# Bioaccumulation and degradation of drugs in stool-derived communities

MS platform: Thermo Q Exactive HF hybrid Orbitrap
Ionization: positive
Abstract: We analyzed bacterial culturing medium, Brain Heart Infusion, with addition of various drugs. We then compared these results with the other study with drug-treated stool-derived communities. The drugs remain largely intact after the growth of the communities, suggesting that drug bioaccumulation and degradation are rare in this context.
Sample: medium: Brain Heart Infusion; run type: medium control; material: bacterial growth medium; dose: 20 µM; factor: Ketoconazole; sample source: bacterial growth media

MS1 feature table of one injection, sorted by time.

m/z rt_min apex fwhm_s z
147.0124 0.34 4.4e5 1 -
163.9906 0.34 4.3e5 3 -
141.9497 0.34 3.7e5 1 -
400.8222 0.34 3.4e5 2 -
118.0654 0.34 3.0e6 7 -
143.9591 0.34 3.0e6 2 -
181.9883 0.34 2.3e6 7 -
72.9376 0.34 1.9e6 2 -
303.9041 0.34 1.8e6 2 -
223.9884 0.34 1.8e6 13 -
111.9686 0.34 1.7e6 2 -
128.9509 0.34 1.4e6 2 -
407.8245 0.34 1.4e6 2 -
142.9912 0.34 1.3e6 5 -
157.9739 0.34 1.2e6 2 -
107.0705 0.34 1.1e6 8 -
161.9697 0.34 9.5e5 2 -
116.9721 0.34 9.0e5 1 -
95.9738 0.34 9.0e5 2 -
304.9022 0.34 7.5e5 1 -
98.9617 0.34 6.8e5 2 -
318.8867 0.34 6.7e5 3 -
360.8199 0.34 6.6e5 2 -
377.8291 0.34 5.7e5 2 -
177.9797 0.34 4.8e5 3 -
125.9724 0.34 4.8e5 5 -
158.9723 0.34 4.8e5 3 -
163.9650 0.34 4.6e5 2 -
309.8952 0.34 4.6e5 2 -
623.6839 0.34 4.4e5 2 -
185.9833 0.34 4.4e5 7 -
210.0584 0.34 4.2e5 2 -
209.9460 0.34 4.0e5 3 -
96.9722 0.34 3.6e5 3 -
406.8260 0.34 3.4e5 2 -
118.9675 0.34 3.4e5 2 -
326.9201 0.35 3.0e6 3 -
140.9958 0.35 2.8e6 6 -
86.0968 0.35 2.6e6 2 -
180.1595 0.35 1.5e6 8 -
327.9181 0.35 8.7e5 3 -
129.9587 0.35 7.9e5 6 -
279.1592 0.35 4.9e5 3 -
202.1228 0.35 4.9e5 13 -
610.1846 0.35 4.0e5 1 -
108.5177 0.35 3.9e5 2 -
160.9645 0.35 3.6e5 3 -
197.0009 0.35 3.5e5 4 -
589.3968 0.36 2.0e6 2 1
125.0711 0.36 1.9e6 3 -
166.0975 0.36 1.8e6 3 -
313.1435 0.36 1.4e6 14 -
226.0121 0.36 1.2e6 6 -
536.1653 0.36 1.1e6 2 -
332.9109 0.36 9.8e5 3 -
680.4805 0.36 9.1e5 2 1
137.0000 0.36 7.5e5 7 -
400.8453 0.36 7.3e5 2 -
708.5115 0.36 7.1e5 2 1
663.4536 0.36 5.1e5 2 -
433.8192 0.36 1.0e6 2 -
355.8762 0.36 6.1e5 2 -
654.3320 0.36 5.5e5 2 -
391.2842 0.36 4.5e5 2 -
137.9877 0.36 3.9e5 6 -
664.4576 0.36 3.5e5 2 -
61.0402 0.37 1.2e6 3 -
201.9911 0.37 8.9e5 3 -
228.0074 0.37 5.1e5 7 -
313.9288 0.37 4.5e5 3 -
224.0117 0.38 2.6e6 7 -
205.1436 0.38 1.9e6 2 -
169.9774 0.38 1.3e6 7 -
358.2015 0.38 1.2e6 2 -
477.3650 0.38 8.2e5 2 -
605.3924 0.38 7.1e5 2 -
222.1700 0.38 7.0e5 2 -
325.2012 0.38 6.1e5 2 -
207.1243 0.38 4.9e5 4 -
329.0051 0.38 4.2e5 4 -
181.0145 0.38 4.1e5 4 -
218.1540 0.38 3.9e5 3 -
537.5358 0.38 3.6e5 3 -
569.4061 0.38 2.8e6 2 -
87.0445 0.38 2.3e6 2 -
338.3419 0.38 1.7e6 2 -
72.0813 0.38 1.5e6 14 -
351.2353 0.38 1.4e6 2 -
177.1122 0.38 1.1e6 1 -
220.1697 0.38 7.7e5 2 -
158.1540 0.38 6.0e5 5 -
155.1180 0.38 6.0e5 2 -
182.9388 0.38 5.3e5 6 -
255.1592 0.38 4.2e5 2 -
188.1283 0.38 3.8e5 3 -
179.1544 0.39 2.2e6 2 -
130.0500 0.39 2.0e6 2 -
213.1388 0.39 1.8e6 2 -
381.2978 0.39 1.3e6 2 -
239.1279 0.39 8.8e5 2 -
393.2201 0.39 7.8e5 2 -
165.1388 0.39 6.9e5 2 -
163.0755 0.39 5.8e5 2 -
421.2513 0.39 5.1e5 2 -
372.2599 0.40 4.0e6 2 -
559.1655 0.40 3.7e6 2 1
172.9564 0.40 3.5e6 2 -
600.1921 0.40 3.2e6 2 1
234.1322 0.40 3.2e6 2 -
359.3158 0.40 2.3e6 2 1
454.2620 0.40 2.3e6 2 1
248.1478 0.40 2.0e6 2 -
500.2674 0.40 1.8e6 2 1
135.0918 0.40 1.5e6 2 -
250.1648 0.40 1.3e6 2 -
188.0006 0.40 1.1e6 2 -
174.9534 0.40 1.1e6 2 -
217.1072 0.40 1.0e6 2 -
313.2737 0.40 9.9e5 2 -
178.1227 0.40 9.3e5 2 -
147.1128 0.40 9.3e5 5 -
175.1190 0.40 7.8e5 4 -
199.9754 0.40 7.8e5 2 -
557.1700 0.40 5.0e5 2 -
131.9300 0.40 4.7e5 2 -
355.2844 0.40 4.4e6 2 -
373.2950 0.40 3.5e6 2 -
222.1853 0.40 3.4e6 3 -
395.2770 0.40 3.0e6 1 -
426.2304 0.40 2.9e6 2 -
472.2360 0.40 2.4e6 2 -
348.3111 0.40 2.0e6 2 -
369.2461 0.40 1.2e6 2 -
376.3422 0.40 8.2e5 2 -
64.0163 0.40 8.0e5 2 -
529.1398 0.40 7.9e5 3 -
570.1655 0.40 6.7e5 2 -
429.2143 0.40 6.2e5 2 -
576.1570 0.40 4.0e5 2 -
119.0857 0.41 2.8e6 2 -
311.1853 0.41 2.1e6 2 -
164.1071 0.41 1.0e6 3 -
150.0914 0.41 9.6e5 3 -
91.0546 0.41 9.4e5 3 -
262.0744 0.41 9.2e5 2 -
73.0653 0.42 2.7e6 2 -
142.1227 0.42 1.6e6 2 -
151.0754 0.42 1.5e6 2 -
146.0601 0.42 1.3e6 1 -
236.1282 0.42 8.7e5 2 -
251.1853 0.42 7.9e5 2 -
228.1959 0.42 6.9e5 3 -
240.1231 0.42 6.6e5 2 -
186.1490 0.42 5.7e5 3 -
206.0813 0.42 5.2e5 2 -
183.1017 0.42 5.2e5 3 -
168.0656 0.42 4.7e5 3 -
222.1126 0.42 4.7e5 3 -
194.0813 0.42 4.5e5 2 -
169.0860 0.42 4.3e5 2 -
162.0914 0.42 4.0e5 3 -
181.9930 0.42 3.8e5 11 -
226.1074 0.42 3.5e5 4 -
200.1645 0.42 3.4e5 4 -
193.1701 0.42 4.4e6 1 -
227.1754 0.42 4.1e6 2 -
181.1336 0.42 3.8e6 2 -
207.1857 0.42 3.4e6 1 -
135.1017 0.42 3.4e6 2 -
325.2276 0.42 3.2e6 1 1
111.0205 0.42 3.2e6 2 -
138.0914 0.42 3.1e6 2 -
116.1436 0.42 2.9e6 2 -
430.2006 0.42 2.6e6 2 -
393.1221 0.42 2.3e6 2 -
154.0863 0.42 2.0e6 2 -
170.1176 0.42 1.9e6 2 -
368.1269 0.42 1.9e6 2 -
193.1337 0.42 1.9e6 2 -
138.0550 0.42 1.9e6 7 -
95.0607 0.42 1.8e6 1 -
120.0446 0.42 1.8e6 2 -
184.1333 0.42 1.8e6 1 -
422.3476 0.42 1.8e6 1 -
356.2546 0.42 1.6e6 1 -
218.1175 0.42 1.5e6 2 -
195.1493 0.42 1.5e6 2 -
112.0182 0.42 1.4e6 3 -
168.1019 0.42 1.4e6 3 -
140.0707 0.42 1.3e6 2 -
253.1547 0.42 1.3e6 2 -
130.1592 0.42 1.3e6 1 -
102.0917 0.42 1.3e6 2 -
267.1705 0.42 1.3e6 2 -
182.1177 0.42 1.3e6 3 -
166.1227 0.42 1.3e6 2 -
342.1816 0.42 1.2e6 2 -
242.2841 0.42 1.2e6 1 -
230.1176 0.42 1.2e6 2 -
219.1129 0.42 1.1e6 2 -
194.1176 0.42 1.1e6 2 -
196.0969 0.42 1.1e6 3 -
172.0969 0.42 1.1e6 3 -
136.0758 0.42 9.9e5 3 -
201.1024 0.42 9.8e5 1 -
241.0971 0.42 9.7e5 2 -
215.1178 0.42 9.5e5 1 -
202.1438 0.42 9.4e5 1 -
450.3792 0.42 9.2e5 1 -
223.1442 0.42 8.8e5 1 -
135.0839 0.42 8.5e5 1 -
208.0970 0.42 8.4e5 2 -
418.2339 0.42 7.9e5 1 -
182.0813 0.42 7.7e5 2 -
301.1753 0.42 7.6e5 2 -
89.0601 0.42 7.5e5 8 -
97.0651 0.42 7.4e5 3 -
224.1283 0.42 7.2e5 1 -
148.0758 0.42 7.1e5 3 -
148.0604 0.42 7.0e5 7 -
242.1386 0.42 6.8e5 2 -
221.1286 0.42 6.7e5 3 -
183.9846 0.42 6.4e5 4 -
193.0973 0.42 6.4e5 3 -
174.0914 0.42 6.3e5 2 -
248.1395 0.42 6.3e5 1 -
172.1333 0.42 5.9e5 2 -
95.0859 0.42 5.6e5 3 -
128.1072 0.42 5.3e5 1 -
336.2018 0.42 5.2e5 2 -
208.1333 0.42 5.2e5 3 -
115.0756 0.42 5.0e5 3 -
205.0973 0.42 4.9e5 2 -
235.1078 0.42 4.7e5 2 -
233.1287 0.42 4.7e5 3 -
200.0919 0.42 4.6e5 1 -
261.1235 0.42 4.5e5 2 -
251.1754 0.42 4.4e5 1 -
196.0481 0.42 4.2e5 6 -
269.1496 0.42 4.2e5 1 -
234.1126 0.42 4.1e5 1 -
246.1127 0.42 4.0e5 3 -
163.0866 0.42 3.9e5 4 -
218.1024 0.42 3.8e5 2 -
225.1598 0.42 3.6e5 2 -
200.9958 0.43 4.2e6 12 -
231.1122 0.43 3.6e6 2 1
213.1598 0.43 3.1e6 2 -
210.1126 0.43 2.9e6 3 -
326.9202 0.43 2.8e6 2 -
110.5221 0.43 2.7e6 2 -
207.1129 0.43 2.4e6 2 -
359.8188 0.43 2.3e6 2 -
248.0934 0.43 2.1e6 2 -
285.8936 0.43 1.8e6 1 -
354.1114 0.43 1.8e6 1 -
261.1599 0.43 1.7e6 2 1
178.0863 0.43 1.7e6 2 -
179.1180 0.43 1.7e6 2 -
166.0975 0.43 1.7e6 2 -
274.2742 0.43 1.4e6 1 -
433.8193 0.43 1.4e6 2 -
196.1333 0.43 1.4e6 3 -
453.3074 0.43 1.3e6 2 -
209.1286 0.43 1.3e6 2 -
301.2123 0.43 1.3e6 1 -
405.8243 0.43 1.3e6 1 -
65.0061 0.43 1.2e6 2 -
183.1492 0.43 1.2e6 2 -
88.0761 0.43 1.1e6 3 -
311.0690 0.43 1.1e6 1 -
354.2388 0.43 1.0e6 2 -
120.0809 0.43 1.0e6 12 -
327.9184 0.43 1.0e6 2 -
246.8626 0.43 1.0e6 2 -
350.1004 0.43 9.8e5 2 -
303.9042 0.43 8.8e5 2 -
247.1442 0.43 8.8e5 1 -
190.0863 0.43 8.8e5 2 -
173.0921 0.43 8.6e5 1 -
332.9112 0.43 8.5e5 2 -
192.1019 0.43 8.3e5 9 -
407.8242 0.43 8.2e5 2 -
169.1337 0.43 7.7e5 1 -
212.1414 0.43 7.6e5 1 -
219.1744 0.43 7.4e5 1 -
191.1179 0.43 7.4e5 2 -
107.5176 0.43 6.7e5 2 -
252.1707 0.43 6.4e5 1 -
83.0608 0.43 6.3e5 4 -
175.0867 0.43 6.2e5 4 -
225.1235 0.43 6.0e5 2 -
340.2234 0.43 5.8e5 2 -
317.2074 0.43 5.8e5 1 -
364.7978 0.43 5.7e5 2 -
343.0582 0.43 5.4e5 2 -
384.2129 0.43 5.4e5 1 -
109.5218 0.43 5.2e5 2 -
160.0969 0.43 5.2e5 2 -
205.0172 0.43 5.0e5 3 -
237.1235 0.43 4.8e5 1 -
161.0711 0.43 4.7e5 3 -
176.0707 0.43 4.7e5 1 -
236.1394 0.43 3.8e5 3 -
154.1226 0.43 3.7e5 2 -
386.0800 0.44 3.2e6 3 1
164.0707 0.44 2.5e6 2 -
158.0813 0.44 1.5e6 3 -
287.1966 0.44 1.4e6 2 -
130.0864 0.44 8.8e5 12 -
61.2815 0.44 8.1e5 2 -
186.1125 0.44 7.7e5 3 -
427.1065 0.44 7.5e5 3 -
170.0812 0.44 6.6e5 3 -
61.2825 0.44 6.0e5 2 -
324.0644 0.44 5.8e5 1 -
283.1654 0.44 5.6e5 1 -
127.0868 0.44 5.3e5 2 -
189.1022 0.44 5.0e5 3 -
124.0395 0.44 4.6e5 2 -
400.8454 0.44 4.3e5 2 -
329.0253 0.44 4.7e6 4 1
284.1395 0.44 4.6e6 2 -
183.1129 0.44 3.5e6 2 -
370.0519 0.44 2.2e6 4 -
461.2183 0.44 1.0e6 1 -
146.0812 0.44 7.7e5 1 -
169.0609 0.44 7.2e5 1 -
311.1965 0.44 6.7e5 2 -
91.0216 0.44 6.5e5 2 -
160.0757 0.44 5.9e5 3 -
104.0709 0.44 5.5e5 13 -
384.0642 0.44 5.2e5 2 -
126.0745 0.44 4.3e5 3 -
126.0551 0.44 3.8e5 2 -
124.0759 0.45 1.5e6 4 -
133.0762 0.45 1.4e6 2 -
420.0876 0.45 1.2e6 2 -
188.0930 0.45 1.1e6 2 -
300.1708 0.45 9.4e5 3 -
107.0528 0.45 8.8e5 4 -
192.1131 0.45 7.7e5 2 -
155.1179 0.45 3.9e5 6 -
122.0966 0.45 3.8e6 4 1
90.0553 0.45 1.9e6 16 -
108.0810 0.45 1.8e6 2 -
385.9255 0.45 1.8e6 5 1
286.1551 0.45 5.0e5 4 -
133.0368 0.45 4.9e5 2 -
427.0619 0.45 4.8e5 4 -
336.0845 0.45 3.9e5 6 -
100.1124 0.45 3.6e5 7 -
379.1064 0.46 1.3e6 4 -
140.1070 0.46 8.1e5 2 -
531.3924 0.46 6.1e5 2 -
283.0222 0.46 4.1e5 4 -
533.3893 0.46 3.8e5 2 -
132.7868 0.47 4.6e6 3 -
268.0780 0.47 4.5e6 2 2
96.0447 0.47 3.9e6 1 1
631.0811 0.47 3.4e6 2 1
132.7900 0.47 3.1e6 3 -
133.2860 0.47 2.8e6 3 -
133.2893 0.47 1.7e6 3 -
533.1053 0.47 1.4e6 2 -
530.9308 0.47 1.2e6 2 1
245.0762 0.47 9.5e5 2 -
553.1384 0.47 8.8e5 2 -
777.0112 0.47 8.5e5 2 -
133.0408 0.47 8.2e5 3 -
198.1239 0.47 6.6e5 6 -
531.3693 0.47 6.5e5 2 -
133.5369 0.47 6.1e5 3 -
448.0826 0.47 6.0e5 2 -
527.7439 0.47 6.0e5 2 -
555.1350 0.47 5.4e5 2 -
534.6021 0.47 5.1e5 2 -
66.5198 0.47 4.5e5 2 -
133.5400 0.47 4.3e5 3 -
105.9542 0.47 4.2e5 6 -
133.7855 0.47 4.1e5 2 -
66.7694 0.47 3.7e5 2 -
255.0764 0.47 1.7e6 2 -
282.0253 0.47 4.5e5 4 -
64.0163 0.47 3.7e5 6 -
239.9953 0.48 2.6e6 5 -
239.0114 0.48 6.5e5 4 -
315.1914 0.49 6.7e5 3 -
228.1231 0.49 6.3e5 7 -
442.9835 0.49 4.6e5 3 -
70.0656 0.49 3.5e5 7 -
354.2385 0.49 8.0e5 3 -
216.1594 0.49 6.9e5 2 -
163.0695 0.49 4.3e5 3 -
201.1234 0.49 4.0e5 6 -
301.1757 0.50 1.4e6 2 -
303.0426 0.50 1.1e6 3 -
199.0011 0.50 1.0e6 3 -
154.1056 0.50 9.3e5 7 -
297.0532 0.50 7.5e5 4 -
